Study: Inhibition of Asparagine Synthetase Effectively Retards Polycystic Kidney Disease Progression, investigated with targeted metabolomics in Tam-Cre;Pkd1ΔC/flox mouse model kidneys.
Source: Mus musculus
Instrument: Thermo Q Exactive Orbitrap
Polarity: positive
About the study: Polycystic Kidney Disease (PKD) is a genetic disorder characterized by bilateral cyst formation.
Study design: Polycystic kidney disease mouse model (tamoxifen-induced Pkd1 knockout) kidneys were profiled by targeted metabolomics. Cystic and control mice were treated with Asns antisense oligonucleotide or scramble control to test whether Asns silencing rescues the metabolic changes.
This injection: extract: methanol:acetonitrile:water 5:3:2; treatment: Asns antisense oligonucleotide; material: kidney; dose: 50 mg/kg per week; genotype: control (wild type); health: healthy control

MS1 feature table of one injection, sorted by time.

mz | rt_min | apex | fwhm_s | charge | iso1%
325.174 | 1.71 | 4.5e5 | 1 | - | -
357.705 | 1.72 | 7.5e5 | 1 | 2 | 39
384.115 | 1.72 | 4.0e5 | 1 | - | -
242.100 | 1.72 | 3.2e5 | 2 | 1 | 12
279.091 | 1.72 | 2.6e5 | 1 | - | -
247.166 | 1.72 | 2.5e5 | 1 | - | -
433.230 | 1.72 | 1.8e5 | 1 | - | -
203.139 | 1.72 | 1.7e5 | 2 | - | -
193.131 | 1.72 | 1.4e5 | 1 | - | -
231.084 | 1.72 | 1.1e5 | 2 | - | -
408.732 | 1.72 | 4.6e5 | 1 | - | -
475.747 | 1.72 | 2.0e5 | 1 | - | -
318.191 | 1.72 | 1.8e5 | 1 | - | -
230.637 | 1.72 | 1.6e5 | 1 | - | -
403.219 | 1.72 | 1.4e5 | 1 | - | -
441.546 | 1.72 | 1.3e5 | 1 | 3 | 67
366.491 | 1.73 | 5.3e5 | 1 | - | -
365.192 | 1.73 | 3.0e5 | 1 | - | -
272.647 | 1.73 | 2.2e5 | 1 | - | -
279.134 | 1.73 | 2.0e5 | 1 | - | -
257.161 | 1.73 | 1.4e5 | 2 | - | -
257.606 | 1.73 | 1.4e5 | 1 | - | -
178.123 | 1.73 | 1.3e5 | 2 | - | -
229.118 | 1.73 | 3.3e5 | 1 | - | -
302.166 | 1.73 | 2.1e5 | 1 | - | -
243.183 | 1.73 | 1.9e5 | 1 | - | -
316.684 | 1.73 | 1.8e5 | 1 | - | -
268.118 | 1.73 | 1.2e5 | 1 | - | -
212.092 | 1.73 | 1.1e5 | 2 | - | -
376.124 | 1.74 | 8.8e5 | 1 | 1 | 18
165.055 | 1.74 | 6.2e5 | 1 | - | -
359.097 | 1.74 | 4.6e5 | 1 | - | -
381.079 | 1.74 | 3.1e5 | 1 | - | -
248.095 | 1.74 | 2.1e5 | 1 | - | -
342.677 | 1.74 | 1.8e5 | 1 | - | -
360.213 | 1.74 | 1.2e5 | 1 | - | -
364.708 | 1.74 | 5.2e5 | 1 | 2 | 36
280.166 | 1.74 | 4.2e5 | 1 | - | -
243.134 | 1.74 | 4.1e5 | 1 | - | -
183.065 | 1.74 | 4.0e5 | 1 | - | -
228.069 | 1.74 | 3.7e5 | 1 | - | -
325.139 | 1.74 | 3.1e5 | 1 | - | -
382.077 | 1.75 | 1.8e6 | 2 | 1 | 16
232.154 | 1.75 | 1.8e6 | 2 | 1 | 12
710.078 | 1.75 | 8.0e5 | 1 | - | -
709.935 | 1.75 | 7.3e5 | 1 | - | -
710.221 | 1.75 | 6.9e5 | 1 | - | -
273.144 | 1.75 | 5.6e5 | 1 | - | -
828.089 | 1.75 | 5.4e5 | 1 | - | -
590.790 | 1.75 | 4.7e5 | 1 | - | -
709.792 | 1.75 | 4.5e5 | 1 | - | -
710.364 | 1.75 | 4.1e5 | 1 | - | -
828.424 | 1.75 | 4.0e5 | 1 | - | -
303.802 | 1.75 | 3.9e5 | 1 | - | -
827.922 | 1.75 | 3.5e5 | 1 | 3 | 165
274.147 | 1.75 | 3.3e5 | 1 | - | -
709.648 | 1.75 | 3.1e5 | 1 | - | -
166.086 | 1.75 | 3.0e5 | 2 | - | -
217.104 | 1.75 | 2.4e5 | 1 | - | -
433.566 | 1.75 | 2.1e5 | 1 | - | -
621.444 | 1.75 | 1.8e5 | 1 | - | -
270.134 | 1.75 | 1.5e5 | 1 | - | -
308.867 | 1.75 | 4.7e5 | 1 | - | -
215.091 | 1.75 | 3.7e5 | 2 | - | -
255.084 | 1.75 | 2.4e5 | 1 | - | -
261.650 | 1.75 | 2.3e5 | 2 | - | -
195.123 | 1.75 | 2.3e5 | 2 | - | -
275.160 | 1.75 | 1.5e5 | 2 | - | -
681.212 | 1.75 | 1.2e5 | 1 | - | -
794.414 | 1.75 | 1.2e5 | 1 | - | -
247.129 | 1.75 | 8.4e5 | 2 | 1 | 14
413.141 | 1.75 | 8.1e5 | 1 | - | -
485.917 | 1.75 | 5.0e5 | 1 | - | -
149.956 | 1.75 | 4.6e5 | 24 | - | -
99.014 | 1.75 | 4.5e5 | 2 | - | -
259.176 | 1.75 | 4.2e5 | 1 | - | -
527.034 | 1.75 | 3.7e5 | 1 | - | -
276.017 | 1.75 | 3.7e5 | 2 | - | -
314.092 | 1.75 | 2.6e5 | 1 | - | -
110.521 | 1.75 | 2.2e5 | 2 | - | -
486.586 | 1.75 | 1.7e5 | 1 | - | -
253.118 | 1.75 | 1.2e5 | 1 | - | -
348.176 | 1.75 | 1.1e5 | 1 | - | -
111.020 | 1.76 | 1.6e6 | 54 | - | -
196.060 | 1.76 | 1.3e6 | 1 | - | -
284.207 | 1.76 | 1.0e6 | 1 | - | -
488.255 | 1.76 | 8.7e5 | 1 | - | -
304.150 | 1.76 | 6.6e5 | 1 | - | -
277.105 | 1.76 | 3.8e5 | 1 | - | -
488.590 | 1.76 | 3.5e5 | 1 | - | -
209.126 | 1.76 | 3.3e5 | 1 | - | -
299.160 | 1.76 | 2.9e5 | 2 | - | -
223.108 | 1.76 | 2.9e5 | 1 | - | -
217.155 | 1.76 | 1.8e5 | 1 | - | -
176.074 | 1.76 | 8.6e5 | 1 | - | -
121.029 | 1.76 | 5.2e5 | 1 | - | -
275.110 | 1.76 | 5.0e5 | 1 | - | -
330.082 | 1.76 | 4.0e5 | 1 | - | -
237.123 | 1.76 | 3.7e5 | 1 | - | -
253.128 | 1.76 | 3.3e5 | 1 | - | -
267.134 | 1.76 | 3.0e5 | 3 | - | -
167.045 | 1.76 | 2.9e5 | 1 | - | -
332.182 | 1.76 | 2.8e5 | 1 | - | -
318.166 | 1.76 | 2.8e5 | 2 | - | -
314.160 | 1.76 | 2.8e5 | 1 | - | -
295.165 | 1.76 | 2.8e5 | 1 | - | -
396.140 | 1.76 | 2.4e5 | 1 | - | -
314.207 | 1.76 | 2.1e5 | 1 | - | -
324.155 | 1.76 | 1.7e5 | 1 | - | -
399.176 | 1.76 | 1.7e5 | 1 | - | -
294.861 | 1.76 | 1.4e5 | 1 | - | -
291.163 | 1.77 | 1.6e6 | 1 | 2 | 27
201.147 | 1.77 | 1.1e6 | 1 | - | -
159.092 | 1.77 | 9.8e5 | 1 | - | -
146.060 | 1.77 | 7.2e5 | 1 | - | -
276.158 | 1.77 | 6.5e5 | 1 | - | -
206.094 | 1.77 | 5.8e5 | 1 | - | -
245.150 | 1.77 | 4.5e5 | 1 | - | -
269.150 | 1.77 | 3.7e5 | 2 | - | -
170.060 | 1.77 | 3.1e5 | 1 | - | -
268.082 | 1.77 | 2.2e5 | 1 | - | -
616.648 | 1.77 | 1.9e5 | 1 | 3 | 140
323.170 | 1.77 | 1.9e5 | 1 | - | -
607.323 | 1.77 | 1.8e5 | 1 | - | -
286.140 | 1.77 | 1.6e5 | 2 | - | -
352.150 | 1.77 | 1.3e5 | 1 | - | -
203.091 | 1.77 | 1.3e5 | 1 | - | -
391.197 | 1.77 | 1.1e5 | 1 | - | -
174.149 | 1.77 | 1.9e6 | 1 | - | -
281.113 | 1.77 | 1.5e6 | 1 | 1 | 14
189.058 | 1.77 | 1.5e6 | 1 | - | -
251.139 | 1.77 | 1.2e6 | 1 | - | -
328.233 | 1.77 | 1.0e6 | 1 | - | -
206.048 | 1.77 | 7.9e5 | 1 | - | -
179.070 | 1.77 | 6.8e5 | 1 | - | -
255.134 | 1.77 | 5.6e5 | 1 | - | -
229.118 | 1.77 | 5.5e5 | 1 | - | -
321.131 | 1.77 | 4.8e5 | 1 | - | -
390.139 | 1.77 | 4.6e5 | 1 | - | -
197.081 | 1.77 | 3.7e5 | 1 | - | -
254.150 | 1.77 | 3.0e5 | 1 | - | -
274.111 | 1.77 | 3.0e5 | 1 | - | -
313.139 | 1.77 | 2.9e5 | 2 | - | -
356.960 | 1.77 | 2.9e5 | 1 | - | -
338.135 | 1.77 | 2.1e5 | 1 | - | -
269.082 | 1.77 | 1.6e5 | 1 | - | -
213.123 | 1.77 | 1.4e5 | 2 | - | -
168.066 | 1.77 | 1.3e5 | 1 | - | -
186.112 | 1.77 | 1.2e5 | 3 | - | -
664.325 | 1.78 | 1.9e6 | 1 | 2 | 82
319.138 | 1.78 | 6.3e5 | 1 | - | -
435.129 | 1.78 | 5.1e5 | 1 | - | -
643.835 | 1.78 | 4.3e5 | 1 | - | -
619.826 | 1.78 | 4.1e5 | 1 | - | -
287.160 | 1.78 | 3.7e5 | 2 | - | -
357.968 | 1.78 | 3.6e5 | 2 | - | -
197.128 | 1.78 | 3.3e5 | 1 | - | -
620.077 | 1.78 | 2.8e5 | 1 | - | -
204.033 | 1.78 | 2.2e5 | 1 | - | -
183.065 | 1.78 | 1.9e5 | 3 | - | -
280.049 | 1.78 | 1.8e5 | 1 | - | -
384.223 | 1.78 | 1.8e5 | 1 | - | -
125.096 | 1.78 | 1.8e5 | 1 | - | -
367.196 | 1.78 | 1.7e5 | 1 | - | -
398.994 | 1.78 | 1.4e5 | 1 | - | -
157.085 | 1.78 | 1.4e5 | 2 | - | -
389.179 | 1.78 | 1.3e5 | 1 | - | -
200.092 | 1.78 | 1.3e5 | 3 | - | -
348.070 | 1.78 | 1.1e5 | 2 | - | -
265.155 | 1.78 | 1.9e6 | 1 | - | -
295.129 | 1.78 | 1.8e6 | 1 | 1 | 15
175.126 | 1.78 | 1.8e6 | 1 | - | -
314.181 | 1.78 | 6.1e5 | 1 | - | -
896.735 | 1.78 | 5.9e5 | 1 | 3 | 162
282.145 | 1.78 | 4.5e5 | 1 | - | -
180.102 | 1.78 | 3.0e5 | 1 | - | -
99.081 | 1.78 | 3.0e5 | 2 | - | -
297.154 | 1.78 | 2.9e5 | 1 | - | -
308.116 | 1.78 | 2.8e5 | 1 | - | -
202.053 | 1.78 | 2.0e5 | 2 | - | -
332.218 | 1.78 | 1.8e5 | 2 | - | -
328.223 | 1.78 | 1.6e5 | 1 | - | -
447.245 | 1.78 | 1.2e5 | 2 | - | -
320.125 | 1.78 | 1.1e5 | 1 | - | -
226.071 | 1.79 | 1.7e6 | 1 | - | -
151.039 | 1.79 | 1.5e6 | 1 | - | -
263.139 | 1.79 | 1.3e6 | 2 | 1 | 16
251.049 | 1.79 | 1.0e6 | 1 | - | -
273.192 | 1.79 | 8.2e5 | 1 | - | -
328.103 | 1.79 | 7.0e5 | 1 | - | -
309.108 | 1.79 | 6.2e5 | 1 | - | -
250.074 | 1.79 | 5.3e5 | 1 | - | -
152.071 | 1.79 | 5.2e5 | 1 | - | -
346.176 | 1.79 | 4.8e5 | 1 | - | -
372.259 | 1.79 | 3.9e5 | 1 | - | -
270.145 | 1.79 | 3.9e5 | 1 | - | -
234.134 | 1.79 | 3.7e5 | 1 | - | -
104.071 | 1.79 | 3.5e5 | 1 | - | -
230.102 | 1.79 | 2.7e5 | 2 | - | -
428.249 | 1.79 | 2.6e5 | 1 | - | -
